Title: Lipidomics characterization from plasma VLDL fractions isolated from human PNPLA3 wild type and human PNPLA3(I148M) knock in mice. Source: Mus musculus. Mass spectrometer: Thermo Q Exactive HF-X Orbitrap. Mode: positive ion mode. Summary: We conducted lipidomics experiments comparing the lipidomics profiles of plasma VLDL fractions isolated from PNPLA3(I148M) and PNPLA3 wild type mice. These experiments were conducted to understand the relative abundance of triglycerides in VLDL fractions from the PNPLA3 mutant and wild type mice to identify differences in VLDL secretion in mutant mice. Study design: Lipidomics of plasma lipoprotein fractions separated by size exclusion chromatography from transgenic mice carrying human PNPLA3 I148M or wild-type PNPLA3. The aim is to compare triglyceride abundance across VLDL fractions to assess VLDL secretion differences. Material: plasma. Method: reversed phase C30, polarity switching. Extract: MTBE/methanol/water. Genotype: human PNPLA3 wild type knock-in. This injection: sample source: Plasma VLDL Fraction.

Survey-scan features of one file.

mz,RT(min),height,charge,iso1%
762.5815,13.38,2.3e5,-,-
775.6961,13.38,2.2e5,-,-
224.7964,13.38,2.2e5,-,-
242.0349,13.38,2.0e5,-,-
279.1065,13.38,1.9e5,-,-
719.6503,13.38,1.7e5,-,-
384.3474,13.38,1.7e5,-,-
790.6871,13.40,8.5e5,1,30
745.6949,13.40,3.5e5,-,-
804.5540,13.40,3.3e5,-,-
713.6557,13.40,2.9e5,1,65
315.1777,13.40,2.8e5,-,-
269.0647,13.40,2.5e5,-,-
875.7571,13.40,2.5e5,-,-
259.1402,13.40,2.3e5,-,-
637.6251,13.40,2.1e5,-,-
665.5999,13.40,2.1e5,-,-
212.1588,13.40,1.8e5,-,-
778.5400,13.41,3.2e5,1,55
794.5654,13.41,2.9e5,-,-
859.7620,13.41,2.9e5,1,65
283.0802,13.41,2.5e5,-,-
846.6010,13.41,2.5e5,-,-
423.3452,13.41,1.8e5,-,-
258.1562,13.41,1.8e5,-,-
788.5577,13.42,5.4e5,1,57
683.6573,13.42,4.1e5,-,-
795.5691,13.42,2.7e5,-,-
223.1918,13.42,2.6e5,-,-
771.6732,13.42,1.8e5,-,-
415.2116,13.42,1.7e5,-,-
863.5654,13.44,8.9e5,1,46
885.5488,13.44,3.9e5,1,62
517.2567,13.44,2.5e5,-,-
837.5933,13.44,2.3e5,-,-
692.5598,13.44,2.3e5,-,-
219.1452,13.44,2.0e5,-,-
268.1399,13.44,1.8e5,-,-
729.6618,13.45,8.2e5,-,-
682.5416,13.45,4.3e5,1,46
951.6293,13.45,2.3e5,-,-
739.6014,13.45,1.9e5,-,-
762.6922,13.45,1.7e5,-,-
223.0701,13.47,2.3e5,-,-
309.2281,13.47,1.8e5,-,-
743.6078,13.47,1.7e5,-,-
305.2686,13.48,1.1e6,-,-
408.3087,13.48,6.9e5,-,-
239.1867,13.48,6.8e5,-,-
274.2740,13.48,5.7e5,-,-
439.3826,13.48,3.4e5,-,-
281.1356,13.48,3.4e5,-,-
707.4923,13.48,3.0e5,-,-
233.0786,13.48,3.0e5,-,-
374.3030,13.48,2.7e5,-,-
269.1722,13.48,2.6e5,-,-
236.1869,13.48,2.5e5,-,-
207.1241,13.48,2.4e5,-,-
297.1220,13.48,2.2e5,-,-
268.1762,13.48,2.2e5,-,-
202.1381,13.48,1.8e5,-,-
231.1352,13.48,1.7e5,-,-
730.6626,13.50,3.8e5,-,-
353.1546,13.50,3.0e5,-,-
726.4635,13.50,1.9e5,-,-
371.2770,13.51,4.5e5,-,-
818.5674,13.53,6.2e5,1,53
424.3634,13.53,5.8e5,-,-
208.1195,13.53,5.2e5,-,-
355.2818,13.53,4.2e5,-,-
493.4734,13.53,2.7e5,-,-
213.1598,13.53,2.7e5,-,-
230.2480,13.53,2.3e5,-,-
331.1126,13.53,2.0e5,-,-
272.1549,13.53,2.0e5,-,-
765.7198,13.53,1.9e5,-,-
610.5200,13.53,1.9e5,-,-
415.3032,13.53,1.8e5,-,-
668.6189,13.54,3.5e5,-,-
632.5021,13.54,2.6e5,-,-
253.2023,13.54,2.3e5,-,-
740.5775,13.54,2.3e5,-,-
227.1755,13.54,2.2e5,-,-
430.3644,13.54,1.7e5,-,-
706.5946,13.54,1.6e5,-,-
679.5759,13.56,7.1e5,-,-
350.3264,13.56,7.1e5,-,-
710.5613,13.56,4.2e5,-,-
285.1309,13.56,4.0e5,-,-
215.1255,13.56,3.5e5,-,-
770.6889,13.56,2.9e5,-,-
395.3527,13.56,2.8e5,-,-
399.3085,13.56,2.7e5,-,-
570.5478,13.56,2.3e5,-,-
215.0792,13.56,2.1e5,-,-
339.1775,13.56,2.1e5,-,-
733.5502,13.57,5.2e5,1,37
705.6392,13.57,4.0e5,-,-
241.2023,13.57,3.2e5,-,-
844.6228,13.57,2.5e5,1,53
743.5429,13.57,1.8e5,-,-
329.1935,13.57,1.8e5,-,-
385.2928,13.57,1.7e5,-,-
273.1670,13.58,4.1e5,-,-
253.1274,13.58,3.0e5,-,-
283.2246,13.58,1.8e5,-,-
255.1065,13.60,2.0e5,-,-
300.2018,13.61,2.6e5,-,-
344.2282,13.61,2.2e5,-,-
213.1963,13.63,2.6e5,-,-
343.1728,13.64,1.1e6,-,-
261.1098,13.64,1.1e6,-,-
211.1169,13.64,7.5e5,-,-
217.1047,13.64,7.4e5,-,-
628.4998,13.64,3.2e5,-,-
350.2666,13.64,2.4e5,-,-
255.1816,13.64,2.2e5,-,-
207.1604,13.64,2.2e5,-,-
231.0936,13.64,2.0e5,-,-
281.1222,13.64,1.8e5,-,-
776.5598,13.66,5.2e5,1,56
209.1012,13.66,4.5e5,-,-
380.3372,13.66,4.5e5,-,-
766.5392,13.66,4.2e5,1,42
772.5265,13.66,2.9e5,1,39
226.9516,13.66,1.7e5,-,-
223.1554,13.67,6.1e5,-,-
303.1176,13.67,5.4e5,-,-
780.6354,13.67,4.1e5,1,41
686.4402,13.67,2.9e5,-,-
251.1501,13.67,2.8e5,-,-
235.1303,13.67,2.1e5,-,-
276.1068,13.67,1.9e5,-,-
659.6044,13.67,1.8e5,-,-
718.5757,13.69,6.6e5,1,47
211.1919,13.69,4.9e5,-,-
284.2947,13.69,3.4e5,-,-
362.1510,13.69,2.9e5,-,-
341.2664,13.69,2.3e5,-,-
615.4880,13.69,2.3e5,-,-
263.1251,13.69,2.2e5,-,-
244.1657,13.69,2.1e5,-,-
223.1182,13.69,1.9e5,-,-
280.0968,13.69,1.8e5,-,-
760.6677,13.70,4.0e5,-,-
299.1099,13.70,3.6e5,-,-
239.1275,13.70,2.8e5,-,-
505.5096,13.70,2.4e5,1,49
301.1621,13.70,1.7e5,-,-
337.1046,13.72,8.5e5,1,21
251.1116,13.72,3.2e5,-,-
364.3422,13.72,2.2e5,-,-
213.0869,13.72,2.0e5,-,-
262.1132,13.72,1.9e5,-,-
680.5786,13.73,4.0e5,-,-
211.1329,13.73,3.7e5,-,-
294.1550,13.73,1.7e5,-,-
202.1300,13.75,7.1e5,-,-
205.1296,13.75,4.2e5,-,-
786.6826,13.75,3.9e5,-,-
275.1235,13.75,2.2e5,-,-
214.1299,13.75,2.1e5,-,-
685.4365,13.76,7.1e5,-,-
365.1360,13.76,6.5e5,-,-
213.1347,13.76,5.6e5,-,-
521.5046,13.76,5.4e5,1,51
536.6134,13.76,5.3e5,1,40
237.1711,13.76,4.1e5,-,-
214.2166,13.76,4.1e5,-,-
413.2663,13.76,3.9e5,-,-
377.3261,13.76,3.7e5,-,-
743.6777,13.76,3.4e5,-,-
283.1757,13.76,2.6e5,-,-
241.1659,13.76,2.6e5,-,-
388.2543,13.76,2.0e5,-,-
229.1660,13.76,1.9e5,-,-
443.1832,13.76,1.8e5,-,-
211.1806,13.76,1.7e5,-,-
239.1498,13.78,8.8e5,-,-
790.5730,13.78,7.6e5,1,44
253.1659,13.78,6.5e5,-,-
816.5883,13.78,6.3e5,1,58
739.5732,13.78,4.8e5,-,-
206.1036,13.78,4.2e5,-,-
255.1564,13.78,3.5e5,-,-
722.5902,13.78,3.5e5,-,-
436.3575,13.78,3.4e5,-,-
746.5110,13.78,3.3e5,-,-
527.4353,13.78,3.3e5,-,-
814.7153,13.78,3.2e5,-,-
268.1099,13.78,3.0e5,-,-
205.1449,13.78,2.7e5,-,-
227.1867,13.78,2.5e5,-,-
276.1192,13.78,2.5e5,-,-
751.6335,13.78,2.2e5,-,-
203.1392,13.78,2.1e5,-,-
415.2115,13.78,1.8e5,-,-
350.2985,13.78,1.8e5,-,-
221.1761,13.78,1.7e5,-,-
747.6631,13.78,1.7e5,-,-
293.2335,13.79,3.1e5,-,-
310.2352,13.79,2.2e5,-,-
725.6881,13.81,3.1e5,-,-
325.1616,13.81,2.1e5,-,-
265.1659,13.81,1.7e5,-,-
679.6348,13.81,1.7e5,-,-
759.6728,13.82,5.2e5,-,-
754.5391,13.82,4.1e5,1,52
705.5914,13.82,3.0e5,-,-
376.3187,13.82,3.0e5,-,-
392.3136,13.82,2.8e5,-,-
266.1728,13.82,2.2e5,-,-
815.7178,13.82,2.0e5,-,-
225.1348,13.83,6.5e5,-,-
336.3107,13.83,2.8e5,-,-
221.1398,13.83,2.6e5,-,-
267.2179,13.83,1.9e5,-,-
235.1552,13.83,1.7e5,-,-
215.1504,13.85,3.8e5,-,-
911.5631,13.85,3.3e5,1,48
520.5097,13.85,2.2e5,-,-
538.5202,13.86,4.4e5,1,44
730.6841,13.86,3.5e5,-,-
328.2541,13.86,2.6e5,-,-
477.4784,13.86,2.5e5,-,-
285.1671,13.86,2.4e5,-,-
977.6444,13.86,2.1e5,-,-
212.1495,13.86,1.9e5,-,-
629.5508,13.88,9.0e5,1,37
250.1778,13.88,5.5e5,-,-
889.5816,13.88,5.0e5,1,52
227.1503,13.88,4.2e5,-,-
299.1825,13.88,3.8e5,-,-
281.1972,13.88,3.1e5,-,-
757.6939,13.88,3.1e5,1,45
744.6751,13.88,3.1e5,-,-
333.2999,13.88,2.9e5,-,-
798.7210,13.88,2.7e5,-,-
267.1815,13.88,2.6e5,-,-
243.1565,13.88,2.3e5,-,-
560.5025,13.88,2.3e5,-,-
277.2386,13.88,2.3e5,-,-
229.1548,13.88,2.1e5,-,-
409.3122,13.88,2.1e5,-,-
224.1759,13.88,1.9e5,-,-
295.1878,13.88,1.9e5,-,-
343.1540,13.88,1.8e5,-,-
274.2014,13.88,1.7e5,-,-
237.1340,13.88,1.7e5,-,-
658.5415,13.89,7.0e5,1,43
721.5867,13.89,6.9e5,-,-
204.0981,13.89,5.4e5,-,-
209.1399,13.89,4.5e5,-,-
408.3684,13.89,3.9e5,-,-
256.1757,13.89,3.2e5,-,-
332.1491,13.89,3.1e5,-,-
406.3293,13.89,2.9e5,-,-
549.5364,13.89,2.8e5,-,-
251.1865,13.89,2.6e5,-,-
237.0961,13.89,2.5e5,-,-
261.1316,13.89,2.3e5,-,-
344.1762,13.89,1.9e5,-,-
279.2180,13.91,3.7e5,-,-
863.6288,13.91,3.0e5,-,-
253.1409,13.91,2.9e5,-,-
213.1099,13.91,2.2e5,-,-
277.1407,13.91,2.2e5,-,-
875.7564,13.92,2.3e5,-,-
731.6872,13.92,2.2e5,-,-
801.7204,13.94,5.3e5,1,49
693.6872,13.94,4.8e5,1,67
279.2543,13.94,4.3e5,-,-
306.2721,13.94,2.7e5,-,-
265.0908,13.94,2.1e5,-,-
257.1608,13.94,1.9e5,-,-
586.5199,13.96,8.7e5,1,36
665.5826,13.96,7.5e5,1,54
857.0839,13.96,6.1e5,-,-
608.5021,13.96,5.0e5,1,37
282.2791,13.96,4.8e5,-,-
854.0759,13.96,4.7e5,-,-
243.1453,13.96,2.7e5,-,-
882.5984,13.96,2.6e5,-,-
254.0942,13.96,2.4e5,-,-
791.6904,13.96,2.4e5,-,-
992.5586,13.97,2.9e5,1,92
255.0854,13.97,2.6e5,-,-
835.0241,13.97,2.1e5,-,-
323.1457,13.97,1.7e5,-,-
872.5579,13.98,8.3e5,1,52
436.7775,13.98,7.4e5,2,55
232.1123,13.98,2.3e5,-,-
208.9027,14.00,1.2e6,-,-
854.5791,14.00,4.4e5,-,-
972.6411,14.00,2.8e5,-,-
359.1676,14.00,2.2e5,-,-
248.1353,14.00,2.1e5,-,-
753.7195,14.00,2.0e5,-,-
878.6383,14.01,6.4e5,1,69
853.5747,14.01,5.0e5,-,-
918.5485,14.01,4.6e5,-,-
795.5750,14.01,3.4e5,2,126
494.8069,14.01,3.2e5,2,50
301.4881,14.01,2.1e5,-,-
246.1202,14.01,2.1e5,-,-
761.6891,14.03,3.5e5,-,-
925.5731,14.03,2.4e5,-,-
828.6120,14.04,9.9e5,1,48
732.5518,14.04,2.6e5,-,-
700.5287,14.06,1.2e6,1,42
757.6224,14.06,7.0e5,1,47
820.0786,14.06,6.0e5,2,74
816.5660,14.07,6.1e5,2,95
352.3209,14.07,3.7e5,-,-
752.5600,14.09,4.5e5,-,-
1188.8751,14.09,4.3e5,-,-
819.5759,14.10,5.6e5,-,-
303.1797,14.10,3.4e5,-,-
761.3473,14.10,2.7e5,-,-
760.4335,14.12,8.6e5,3,104
224.7912,14.12,3.8e5,-,-
400.2715,14.12,3.3e5,-,-
780.0602,14.13,1.0e6,-,-
918.6091,14.13,3.9e5,-,-
1151.3671,14.15,1.0e6,2,164
804.6226,14.15,8.1e5,1,56
898.6256,14.15,5.2e5,-,-
761.1973,14.15,4.8e5,-,-
761.9861,14.15,4.1e5,-,-
761.4381,14.15,3.5e5,-,-
760.2134,14.16,7.4e5,2,121
844.5375,14.16,6.9e5,-,-
1162.3573,14.16,6.4e5,2,146
854.6282,14.16,6.4e5,1,74
399.7698,14.16,4.5e5,-,-
813.5532,14.16,3.4e5,-,-
232.1122,14.16,2.3e5,-,-
779.5599,14.18,1.1e6,1,69
760.9683,14.18,9.0e5,1,34
760.4127,14.18,7.8e5,-,-
1163.8619,14.18,5.7e5,2,77
766.9203,14.18,3.5e5,-,-
760.7371,14.19,7.3e5,1,53
760.9537,14.19,5.5e5,-,-
762.6728,14.19,5.0e5,-,-
754.3279,14.19,3.4e5,-,-
850.5562,14.20,7.8e5,1,64
1159.3493,14.20,3.8e5,2,115
946.6959,14.20,3.1e5,-,-
713.6568,14.22,4.4e5,-,-
332.1490,14.22,3.2e5,-,-
667.6616,14.22,1.9e5,-,-
644.4947,14.23,3.8e5,-,-
436.3579,14.23,3.4e5,-,-
331.1726,14.23,3.2e5,-,-
380.3374,14.23,3.2e5,-,-
377.3260,14.23,3.2e5,-,-
746.6602,14.23,3.1e5,-,-
439.3826,14.23,3.0e5,-,-
215.1504,14.23,2.9e5,-,-
818.5714,14.23,2.4e5,-,-
505.5094,14.23,2.2e5,-,-
408.3684,14.25,3.0e5,-,-
208.0395,14.25,2.9e5,-,-
411.3513,14.25,2.3e5,-,-
209.1028,14.25,2.1e5,-,-
785.0857,14.26,6.1e5,-,-
223.1554,14.26,4.4e5,-,-
729.6598,14.26,3.6e5,-,-
290.2690,14.26,3.0e5,-,-
204.0979,14.26,2.0e5,-,-
225.0958,14.28,7.8e5,-,-
814.5366,14.28,5.8e5,1,49
327.2503,14.28,4.1e5,-,-
261.1098,14.28,4.0e5,-,-
282.2791,14.28,3.8e5,-,-
244.1909,14.28,3.7e5,-,-
239.1278,14.28,3.1e5,-,-
679.5747,14.28,2.7e5,-,-
367.3252,14.28,2.6e5,-,-
211.1330,14.28,2.4e5,-,-
393.3208,14.28,2.3e5,-,-
362.1510,14.28,2.1e5,-,-
283.1755,14.28,2.1e5,-,-
226.1743,14.28,2.0e5,-,-
254.1246,14.28,1.9e5,-,-
353.1545,14.28,1.8e5,-,-
279.2180,14.28,1.8e5,-,-
271.1515,14.29,8.3e5,-,-
790.6869,14.29,6.7e5,-,-
745.6569,14.29,5.2e5,-,-
343.1727,14.29,4.6e5,-,-
774.6923,14.29,4.5e5,-,-
483.4090,14.29,4.1e5,-,-
562.5196,14.29,3.7e5,-,-
279.2544,14.29,3.4e5,-,-
752.5219,14.29,3.4e5,-,-
628.5003,14.29,3.0e5,-,-
983.8756,14.29,3.0e5,-,-
253.1659,14.29,2.7e5,-,-
